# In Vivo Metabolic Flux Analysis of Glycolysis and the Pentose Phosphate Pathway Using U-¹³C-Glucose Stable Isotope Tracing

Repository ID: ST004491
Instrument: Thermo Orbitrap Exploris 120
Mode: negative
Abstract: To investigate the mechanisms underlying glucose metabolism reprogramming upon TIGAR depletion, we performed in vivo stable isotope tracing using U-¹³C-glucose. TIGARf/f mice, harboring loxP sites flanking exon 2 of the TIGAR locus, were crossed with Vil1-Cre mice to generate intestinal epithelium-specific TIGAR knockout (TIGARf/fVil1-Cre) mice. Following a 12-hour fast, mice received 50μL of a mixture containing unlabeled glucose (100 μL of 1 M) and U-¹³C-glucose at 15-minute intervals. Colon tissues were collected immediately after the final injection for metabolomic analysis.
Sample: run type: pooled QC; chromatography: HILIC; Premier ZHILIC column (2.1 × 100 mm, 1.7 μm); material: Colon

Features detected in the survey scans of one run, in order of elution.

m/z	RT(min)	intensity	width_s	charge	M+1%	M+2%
130.087	7.97	1.0e5	5	-	-	-
92.013	7.97	3.6e4	5	-	-	-
87.009	7.97	2.9e4	29	-	-	-
85.004	7.98	2.5e5	6	-	-	-
135.042	7.98	1.2e5	5	-	-	-
128.035	7.98	9.7e4	4	-	-	-
116.932	7.98	5.1e4	2	-	-	-
83.025	7.98	2.8e4	7	1	8	-
88.040	7.98	1.4e5	2	-	-	-
145.027	7.98	7.4e4	3	-	-	-
119.947	7.98	2.9e4	7	-	-	-
111.020	7.99	5.3e4	5	-	-	-
134.895	8.00	2.2e5	4	-	-	-
112.986	8.00	1.0e5	4	-	-	-
96.970	8.00	6.6e4	8	-	-	-
92.025	8.00	3.3e4	29	-	-	-
96.960	8.00	2.1e4	12	-	-	-
108.032	8.01	3.2e4	2	1	6	-
116.924	8.01	2.9e4	7	-	-	-
116.072	8.02	6.2e4	10	-	-	-
78.919	8.02	6.2e4	2	-	-	-
79.018	8.02	2.6e4	2	-	-	-
112.922	8.02	2.5e4	4	-	-	-
74.025	8.03	7.6e4	6	-	-	-
88.040	8.03	1.4e5	7	-	-	-
94.981	8.03	1.0e5	2	-	-	-
130.087	8.03	9.9e4	2	-	-	-
128.035	8.03	9.2e4	3	-	-	-
80.917	8.03	6.8e4	8	-	-	-
98.025	8.03	3.5e4	6	-	-	-
123.902	8.03	2.1e4	32	-	-	-
73.029	8.04	1.9e5	8	-	-	-
119.017	8.04	1.5e5	16	-	-	-
99.926	8.04	5.9e4	17	-	-	-
80.002	8.06	9.6e4	6	-	-	-
118.016	8.06	7.6e4	8	-	-	-
109.016	8.06	5.9e4	5	-	-	-
71.014	8.06	4.9e4	28	-	-	-
96.020	8.07	1.1e5	5	-	-	-
112.986	8.07	1.0e5	6	-	-	-
130.087	8.07	9.8e4	4	-	-	-
128.035	8.07	9.5e4	2	-	-	-
74.025	8.07	7.7e4	5	-	-	-
136.026	8.07	4.5e4	9	-	-	-
126.905	8.07	4.2e4	10	-	-	-
79.018	8.07	2.9e4	8	1	6	-
134.895	8.08	2.1e5	2	-	-	-
145.027	8.08	7.7e4	7	-	-	-
154.947	8.08	6.5e4	40	-	-	-
116.932	8.08	5.5e4	2	-	-	-
111.020	8.08	5.1e4	5	-	-	-
108.032	8.08	3.4e4	5	-	-	-
122.035	8.08	2.0e4	15	-	-	-
83.025	8.09	2.7e4	3	-	-	-
82.954	8.10	5.4e4	7	-	-	-
96.009	8.10	2.6e4	7	1	8	-
73.029	8.11	2.0e5	10	-	-	-
85.029	8.11	5.6e4	8	-	-	-
104.013	8.11	5.4e4	4	-	-	-
98.025	8.11	3.7e4	6	-	-	-
134.895	8.12	2.1e5	5	-	-	-
96.970	8.12	6.1e4	5	-	-	-
134.011	8.12	3.6e4	31	1	5	-
128.035	8.13	9.7e4	13	-	-	-
92.013	8.13	3.6e4	11	-	-	-
94.981	8.13	1.1e5	3	-	-	-
88.040	8.14	1.3e5	3	-	-	-
126.031	8.14	3.5e4	11	-	-	-
98.025	8.14	3.3e4	10	-	-	-
96.020	8.16	1.1e5	3	-	-	-
84.991	8.16	8.0e4	14	-	-	-
118.016	8.16	7.6e4	10	-	-	-
74.025	8.16	7.3e4	4	-	-	-
78.919	8.16	6.2e4	4	-	-	-
111.020	8.16	5.1e4	44	-	-	-
112.922	8.16	2.7e4	18	-	-	-
98.949	8.17	6.1e4	23	-	-	-
114.056	8.17	4.5e4	10	-	-	-
130.087	8.17	1.0e5	5	-	-	-
84.991	8.17	7.7e4	6	-	-	-
76.970	8.18	4.0e4	4	-	-	-
134.895	8.19	2.1e5	7	-	-	-
135.042	8.19	1.1e5	3	-	-	-
118.927	8.19	9.1e4	18	-	-	-
86.000	8.19	3.7e4	15	-	-	-
92.928	8.19	2.2e4	2	-	-	-
96.020	8.20	1.1e5	2	-	-	-
80.917	8.20	6.3e4	8	-	-	-
78.919	8.20	6.1e4	3	-	-	-
126.905	8.20	3.8e4	3	-	-	-
116.072	8.21	6.3e4	3	-	-	-
90.010	8.21	2.5e4	29	-	-	-
75.009	8.21	2.4e4	82	-	-	-
104.013	8.22	5.6e4	12	-	-	-
130.087	8.22	9.7e4	5	-	-	-
73.030	8.23	1.9e5	1	-	-	-
135.042	8.23	1.1e5	5	-	-	-
109.016	8.23	5.7e4	8	-	-	-
74.025	8.24	6.9e4	6	-	-	-
78.919	8.24	5.9e4	2	-	-	-
78.959	8.24	5.7e4	5	-	-	-
119.947	8.24	3.6e4	3	-	-	-
96.009	8.24	2.8e4	14	-	-	-
115.004	8.25	8.8e4	6	-	-	-
85.029	8.25	5.3e4	7	-	-	-
136.026	8.25	4.6e4	17	1	4	-
108.032	8.25	3.5e4	13	-	-	-
114.056	8.26	4.3e4	16	-	-	-
92.013	8.26	3.6e4	2	-	-	-
73.029	8.27	1.9e5	2	-	-	-
96.020	8.27	1.1e5	5	-	-	-
118.933	8.27	2.7e4	10	-	-	-
80.002	8.27	9.4e4	3	-	-	-
129.056	8.27	3.6e4	85	-	-	-
73.029	8.29	2.0e5	4	-	-	-
145.027	8.30	7.9e4	5	-	-	-
118.016	8.30	7.8e4	9	-	-	-
136.892	8.30	6.6e4	3	-	-	-
109.016	8.30	5.8e4	10	-	-	-
96.020	8.31	1.1e5	6	-	-	-
74.025	8.31	7.3e4	2	-	-	-
78.919	8.31	5.8e4	2	-	-	-
79.018	8.31	3.1e4	11	-	-	-
133.014	8.32	1.9e5	3	-	-	-
88.040	8.32	1.3e5	4	-	-	-
85.029	8.32	5.1e4	2	-	-	-
76.970	8.32	4.2e4	6	-	-	-
126.905	8.32	3.9e4	4	-	-	-
134.895	8.32	2.1e5	7	-	-	-
92.013	8.32	3.7e4	8	1	12	-
116.923	8.32	2.3e4	9	-	-	-
112.986	8.33	1.1e5	14	-	-	-
80.002	8.33	9.6e4	4	-	-	-
78.959	8.33	5.2e4	12	-	-	-
126.905	8.33	4.1e4	2	-	-	-
119.017	8.34	1.4e5	5	-	-	-
128.035	8.34	9.0e4	15	-	-	-
78.919	8.34	5.7e4	2	-	-	-
115.004	8.35	7.4e4	5	-	-	-
98.949	8.35	6.1e4	5	-	-	-
130.087	8.36	9.6e4	4	-	-	-
136.892	8.36	6.9e4	7	-	-	-
74.025	8.36	6.3e4	4	-	-	-
99.926	8.36	5.4e4	4	-	-	-
84.951	8.36	2.1e4	31	-	-	-
118.016	8.37	7.8e4	5	-	-	-
80.917	8.37	5.9e4	3	-	-	-
108.032	8.37	3.4e4	4	-	-	-
116.924	8.37	2.1e4	11	-	-	-
126.905	8.37	4.0e4	3	-	-	-
89.024	8.38	2.6e5	4	-	-	-
133.014	8.38	1.7e5	4	-	-	-
112.986	8.38	1.1e5	5	-	-	-
98.949	8.38	6.1e4	2	-	-	-
88.040	8.40	1.3e5	3	-	-	-
145.027	8.40	7.5e4	5	-	-	-
135.042	8.41	1.1e5	3	-	-	-
94.981	8.41	1.1e5	7	-	-	-
129.019	8.41	2.5e4	7	-	-	-
90.010	8.41	2.5e4	14	-	-	-
84.991	8.41	8.4e4	6	-	-	-
115.004	8.41	6.3e4	2	-	-	-
78.919	8.41	5.9e4	7	-	-	-
104.013	8.41	5.8e4	8	-	-	-
126.031	8.41	3.4e4	28	-	-	-
79.018	8.41	2.9e4	4	-	-	-
112.015	8.42	4.7e4	10	-	-	-
100.946	8.42	2.1e4	51	-	-	-
96.020	8.43	1.1e5	5	-	-	-
118.016	8.43	7.6e4	2	-	-	-
109.016	8.43	5.7e4	4	-	-	-
108.032	8.43	3.4e4	9	-	-	-
80.917	8.44	6.1e4	5	-	-	-
116.072	8.44	5.8e4	3	-	-	-
99.926	8.45	5.4e4	6	-	-	-
135.042	8.46	1.1e5	3	-	-	-
118.927	8.46	8.3e4	2	-	-	-
136.026	8.46	4.6e4	5	-	-	-
76.970	8.46	4.2e4	5	-	-	-
86.000	8.46	4.1e4	17	-	-	-
116.972	8.46	2.4e4	44	-	-	-
88.040	8.46	1.2e5	6	-	-	-
130.087	8.46	9.7e4	9	-	-	-
134.011	8.46	3.5e4	8	-	-	-
119.017	8.47	1.5e5	9	-	-	-
112.986	8.47	1.1e5	8	-	-	-
145.027	8.47	7.3e4	2	-	-	-
82.954	8.47	5.2e4	3	-	-	-
73.029	8.48	2.0e5	11	-	-	-
87.009	8.49	2.0e4	6	-	-	-
126.905	8.50	4.4e4	3	-	-	-
96.020	8.51	1.1e5	2	-	-	-
109.016	8.51	5.6e4	7	-	-	-
85.029	8.51	5.5e4	16	-	-	-
92.013	8.51	3.6e4	5	-	-	-
71.014	8.51	3.1e4	8	-	-	-
79.018	8.51	2.8e4	6	-	-	-
118.927	8.51	8.6e4	5	-	-	-
119.017	8.52	1.4e5	3	-	-	-
78.919	8.52	5.7e4	4	-	-	-
